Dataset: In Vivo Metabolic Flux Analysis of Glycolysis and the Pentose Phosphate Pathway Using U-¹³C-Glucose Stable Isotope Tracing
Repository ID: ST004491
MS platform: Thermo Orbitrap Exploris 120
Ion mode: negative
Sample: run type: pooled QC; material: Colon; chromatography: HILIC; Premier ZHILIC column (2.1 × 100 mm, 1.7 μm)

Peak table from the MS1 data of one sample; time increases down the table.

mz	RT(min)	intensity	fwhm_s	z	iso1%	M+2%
292.0337	3.05	2.6e5	6	1	18	51
258.0833	3.06	1.0e6	4	1	6	15
141.0169	3.06	8.3e5	2	-	-	-
208.9659	3.06	6.2e5	4	1	8	29
274.0609	3.06	6.0e5	4	1	10	-
268.9871	3.06	5.3e5	4	1	10	35
198.0748	3.06	4.5e5	3	1	11	-
232.0125	3.06	4.0e5	5	1	7	9
349.0914	3.06	3.8e5	3	-	-	-
255.1327	3.06	3.3e5	3	1	10	-
315.1412	3.06	3.2e5	2	-	-	-
289.0704	3.06	3.5e5	3	-	-	-
170.9969	3.07	2.9e5	2	-	-	-
194.9059	3.08	1.1e6	5	-	-	-
173.0091	3.08	6.2e5	5	-	-	-
258.0564	3.10	3.9e5	6	1	16	-
256.0594	3.10	1.2e6	6	-	-	-
209.0238	3.10	4.6e5	2	-	-	-
103.0401	3.11	7.1e5	2	-	-	-
99.0087	3.11	5.6e5	2	-	-	-
168.9894	3.11	4.0e5	5	-	-	-
190.0437	3.11	3.5e5	1	-	-	-
328.0453	3.12	1.5e6	2	1	11	-
162.0560	3.12	9.3e5	1	1	10	-
211.0282	3.12	3.6e5	2	-	-	-
170.8338	3.12	2.6e5	2	-	-	-
173.0091	3.12	6.2e5	1	-	-	-
99.0088	3.12	5.9e5	2	1	5	-
314.0188	3.12	5.5e5	3	1	11	6
158.9391	3.13	8.2e5	4	-	-	-
174.0170	3.13	5.3e5	2	1	6	-
130.0510	3.13	4.4e5	2	1	6	-
288.9657	3.13	2.7e5	2	1	11	-
191.9838	3.15	5.6e5	2	-	-	-
163.8403	3.16	5.8e5	4	-	-	-
217.0030	3.16	2.4e6	3	1	8	-
168.8363	3.16	7.3e5	4	-	-	-
165.8373	3.16	5.7e5	3	-	-	-
202.0263	3.16	4.8e5	18	-	-	-
211.9292	3.16	3.3e5	6	-	-	-
